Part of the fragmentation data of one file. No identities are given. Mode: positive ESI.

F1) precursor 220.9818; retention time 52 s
strong (>30%): 110.009 128.019 151.035
medium (5-30%): 100.025 111.010 112.006 123.041 129.020 130.017 182.963 200.974 201.975 202.971 218.984
weak (<5%): 111.012 113.964 124.041 125.038 152.036 153.033 158.962 220.982

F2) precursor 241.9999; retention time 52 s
strong (>30%): 134.999 162.994 172.978 190.989 200.973 218.984
medium (5-30%): 116.988 144.983 154.968 182.963
weak (<5%): 98.978 126.973 153.009

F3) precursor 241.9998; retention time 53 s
strong (>30%): 162.994 190.989 218.984
medium (5-30%): 116.988 134.999 144.983 172.979 200.973
weak (<5%): 153.010 154.968

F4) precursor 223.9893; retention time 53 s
strong (>30%): 134.999 144.983 162.993 172.978 190.988 218.984
medium (5-30%): 98.977 102.948 113.963 114.948 116.988 132.958 137.964 153.009 154.967 155.974 159.946 177.956 200.973
weak (<5%): 96.937 105.003 126.972

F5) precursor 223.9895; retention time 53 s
strong (>30%): 134.999 155.974 162.994 190.989 218.984
medium (5-30%): 96.937 102.948 114.948 116.988 132.958 137.964 153.009 159.945 172.979 177.957
weak (<5%): 78.952 92.870 113.963 118.943 144.983 200.973

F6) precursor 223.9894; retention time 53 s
strong (>30%): 134.999 155.974 162.994 190.989 218.984
medium (5-30%): 96.937 102.948 113.963 114.948 116.988 132.958 137.964 153.009 159.945 172.979 177.956
weak (<5%): 93.129 100.005 141.959 144.982

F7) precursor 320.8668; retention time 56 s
strong (>30%): 122.924 173.525
medium (5-30%): 84.911 130.713 143.181 173.543

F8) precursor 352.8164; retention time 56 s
strong (>30%): 122.924 173.538
medium (5-30%): 56.333 89.599 165.853

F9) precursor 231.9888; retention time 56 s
strong (>30%): 173.533
medium (5-30%): 84.708 86.518 87.345 92.288 183.159

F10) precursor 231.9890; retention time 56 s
strong (>30%): 173.533
medium (5-30%): 55.547 69.894 72.490 121.008 188.977 196.538 211.541

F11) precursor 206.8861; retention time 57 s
strong (>30%): 104.107
medium (5-30%): 173.526 173.544
weak (<5%): 60.080 73.298 122.924

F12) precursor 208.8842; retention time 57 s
strong (>30%): 48.955 65.533 71.870 94.930 102.294 118.238 127.403 149.684 149.694 173.534 185.922 196.263

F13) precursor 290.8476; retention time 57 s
strong (>30%): 122.924
weak (<5%): 173.541

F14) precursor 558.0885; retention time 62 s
strong (>30%): 173.961 185.961 203.972 215.972 233.982 275.993 277.001
medium (5-30%): 131.951 174.969 186.969 197.961 198.969 199.977 211.977 216.980 289.001 307.012 320.019 336.014 337.022 379.033 396.036

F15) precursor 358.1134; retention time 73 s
strong (>30%): 358.113

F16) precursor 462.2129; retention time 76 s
strong (>30%): 462.213

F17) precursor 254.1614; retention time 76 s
strong (>30%): 254.161

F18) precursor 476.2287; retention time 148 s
strong (>30%): 476.229

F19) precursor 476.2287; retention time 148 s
strong (>30%): 58.065 269.119 314.176 476.230
medium (5-30%): 101.852 107.050

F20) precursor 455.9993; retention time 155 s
strong (>30%): 147.044
medium (5-30%): 119.049
weak (<5%): 91.054 157.966 218.974 219.982 235.977 245.996 259.977 275.972 285.992

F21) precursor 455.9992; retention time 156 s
strong (>30%): 147.044
medium (5-30%): 119.049
weak (<5%): 91.054 157.966 218.974 219.982 235.977 245.997 259.977 275.972 285.993

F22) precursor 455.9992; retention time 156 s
strong (>30%): 147.044
medium (5-30%): 119.049
weak (<5%): 91.054 157.965 218.974 219.982 245.998 259.977 275.973 285.993

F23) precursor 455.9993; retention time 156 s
strong (>30%): 147.044
medium (5-30%): 119.049
weak (<5%): 91.054 157.965 218.975 219.981 233.961 245.997 259.978

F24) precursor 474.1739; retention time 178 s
strong (>30%): 345.130
medium (5-30%): 133.028 300.982 327.120
weak (<5%): 132.044 214.982 242.976 256.991 259.118 266.976 284.114 284.987 302.125

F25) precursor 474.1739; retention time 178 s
strong (>30%): 345.130
medium (5-30%): 133.028 284.987 300.983
weak (<5%): 116.966 132.044 214.981 242.977 256.992 259.118 266.976 268.992 272.987 284.114 296.987 302.125 327.121

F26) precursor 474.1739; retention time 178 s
strong (>30%): 345.130
medium (5-30%): 133.028 300.982 327.121
weak (<5%): 132.044 256.992 259.118 266.977 284.115 284.988 302.125

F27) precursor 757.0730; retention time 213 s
strong (>30%): 147.044 247.060
medium (5-30%): 113.964 118.086 119.049 139.982 148.047 158.961 165.055 248.064 339.071 357.082 379.064
weak (<5%): 300.160 380.068 409.113 409.994 419.010 455.999 460.233 735.138 757.073

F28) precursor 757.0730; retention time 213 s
strong (>30%): 147.044
medium (5-30%): 119.049
weak (<5%): 91.054 268.977 287.003

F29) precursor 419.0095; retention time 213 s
strong (>30%): 147.044
medium (5-30%): 119.049
weak (<5%): 91.054 244.992 268.993 287.004

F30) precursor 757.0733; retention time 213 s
strong (>30%): 147.044
medium (5-30%): 119.049
weak (<5%): 91.054 118.971 287.003 443.009

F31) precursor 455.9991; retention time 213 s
strong (>30%): 147.044
medium (5-30%): 119.049
weak (<5%): 91.054 157.966 217.966 218.974 219.982 233.961 235.977 259.977 275.971 285.993

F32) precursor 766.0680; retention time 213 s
strong (>30%): 147.044
medium (5-30%): 119.049 259.977 260.984 272.985 275.972 285.993
weak (<5%): 91.054 131.950 144.958 157.966 173.961 189.956 191.987 218.974 219.982 245.997 277.986 305.968

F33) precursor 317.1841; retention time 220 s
strong (>30%): 314.175
medium (5-30%): 315.178

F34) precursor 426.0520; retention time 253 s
strong (>30%): 223.977 246.993 343.998
medium (5-30%): 194.974 217.990 237.956 241.988 314.996 316.004
weak (<5%): 205.968 221.962 245.985 265.004 288.010 297.993 301.989 325.989 334.014

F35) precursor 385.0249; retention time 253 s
strong (>30%): 123.044 223.977 314.995 335.003 353.011 362.028
medium (5-30%): 139.039 189.938 237.956 246.993 312.926 343.999

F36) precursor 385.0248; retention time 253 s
strong (>30%): 123.044 223.977 246.992 335.002 343.996 353.014
medium (5-30%): 194.974 237.955 241.987 263.003 314.994 362.029

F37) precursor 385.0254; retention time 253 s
strong (>30%): 123.044 223.977 246.994 335.004 353.014
medium (5-30%): 138.857 228.843 237.957 263.006 306.141 314.996 316.004 343.997

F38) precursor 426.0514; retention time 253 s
strong (>30%): 223.977 246.993 343.998
medium (5-30%): 194.974 217.990 237.956 241.987 314.995 316.003
weak (<5%): 205.968 221.961 265.003 297.992 301.988 325.988 334.014

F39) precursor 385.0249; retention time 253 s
strong (>30%): 113.987 123.044 223.976 335.003 353.013 362.026

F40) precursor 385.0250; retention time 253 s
strong (>30%): 123.044 223.977 237.955 246.993 314.994 335.004 343.997 353.013
medium (5-30%): 107.102 118.852 149.070 194.973 202.981 316.000 362.030

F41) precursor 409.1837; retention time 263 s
strong (>30%): 342.170
medium (5-30%): 113.964 207.138 343.173 344.185 345.189
weak (<5%): 118.086 139.982 158.961 387.201 409.183

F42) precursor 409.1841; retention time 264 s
strong (>30%): 409.184
medium (5-30%): 71.076 142.149 300.239

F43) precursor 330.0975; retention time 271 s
strong (>30%): 328.191
medium (5-30%): 113.964 118.086 139.982 158.961 330.097
weak (<5%): 128.951 130.966 137.987 141.959 147.044 162.076 162.998 167.977 186.956 302.176 314.175 316.191 327.825

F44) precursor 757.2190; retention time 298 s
strong (>30%): 757.219

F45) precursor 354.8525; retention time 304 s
strong (>30%): 110.073 129.104 146.062 292.145 308.904
medium (5-30%): 84.082 86.097 118.067 119.074 120.082 137.061 161.062 172.114 181.074 231.126 259.147 266.165 271.121 277.089 299.119 305.085 323.094

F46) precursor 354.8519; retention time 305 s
strong (>30%): 84.082 110.072 129.104 146.062 172.114 292.145
medium (5-30%): 86.097 118.066 119.074 120.082 136.077 181.074 231.126 231.152 244.110 248.153 266.165 271.123 275.143 299.118 308.905 310.181

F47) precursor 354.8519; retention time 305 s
strong (>30%): 84.082 110.072 129.104 146.062 172.114 292.145 308.904
medium (5-30%): 86.097 107.050 118.066 119.074 120.082 136.077 181.074 217.135 231.151 248.154 266.165 271.122 275.143 299.119 310.182

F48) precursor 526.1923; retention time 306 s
strong (>30%): 137.059 285.076 297.076
medium (5-30%): 193.049 265.049 315.086 317.102 329.102 347.112
weak (<5%): 85.028 161.059 162.067 181.050 191.034 205.049 267.066 269.081 302.082

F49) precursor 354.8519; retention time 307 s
strong (>30%): 84.082 110.072 129.104 146.062 172.114 203.055 292.145
medium (5-30%): 86.097 118.066 119.074 120.082 136.077 164.047 181.074 216.128 231.151 248.153 266.164 271.123 299.118 308.904 310.180

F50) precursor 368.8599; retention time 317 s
strong (>30%): 86.097 146.062
medium (5-30%): 110.073 118.067 120.082 172.115 231.152 277.144 278.129
weak (<5%): 106.066 112.087 119.074 125.073 136.077 216.127 217.135 251.115 271.122 279.109 294.171 303.123 338.196

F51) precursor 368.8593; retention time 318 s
strong (>30%): 86.097 146.062
medium (5-30%): 110.073 118.066 119.074 120.082 136.078 172.114 216.129 277.146 278.130 294.171 323.163
weak (<5%): 181.074 230.121 231.153 251.117 279.112 299.117 303.123 321.163 338.157

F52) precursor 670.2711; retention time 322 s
strong (>30%): 670.271

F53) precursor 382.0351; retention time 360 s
strong (>30%): 269.982 272.969 359.025
medium (5-30%): 64.951 225.993 249.001 254.960 273.980 287.992 290.979 341.018

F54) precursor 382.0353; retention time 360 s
strong (>30%): 269.983 272.969 359.025
medium (5-30%): 71.022 92.879 199.928 225.993 254.959 287.992 345.384 366.676

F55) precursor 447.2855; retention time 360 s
strong (>30%): 118.086
weak (<5%): 58.065

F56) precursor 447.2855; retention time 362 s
strong (>30%): 118.086
weak (<5%): 58.065

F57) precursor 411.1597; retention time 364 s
strong (>30%): 239.037
weak (<5%): 86.096 112.075 224.014 238.054 284.059

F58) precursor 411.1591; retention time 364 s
strong (>30%): 239.037
weak (<5%): 86.096 112.075 238.053 284.059

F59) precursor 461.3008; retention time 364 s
strong (>30%): 344.223
medium (5-30%): 345.225
weak (<5%): 346.228

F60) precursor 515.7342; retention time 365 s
strong (>30%): 344.223
medium (5-30%): 345.225
weak (<5%): 346.228

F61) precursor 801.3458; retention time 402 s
strong (>30%): 120.080 146.060 182.081 217.134 275.102
medium (5-30%): 79.050 243.114 245.128 274.808 315.663 324.006 372.169 377.758 390.185 498.035

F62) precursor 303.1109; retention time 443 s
strong (>30%): 147.044 175.039 207.066
medium (5-30%): 91.054 119.049 130.041 178.063 180.078 275.116
weak (<5%): 157.040 176.047 179.070 181.049 258.112 274.108

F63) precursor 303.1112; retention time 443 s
strong (>30%): 207.066
medium (5-30%): 113.964 158.962 175.039 208.069 303.111
weak (<5%): 118.086 128.951 137.988 139.982 139.988 147.044 162.998 186.957 297.088
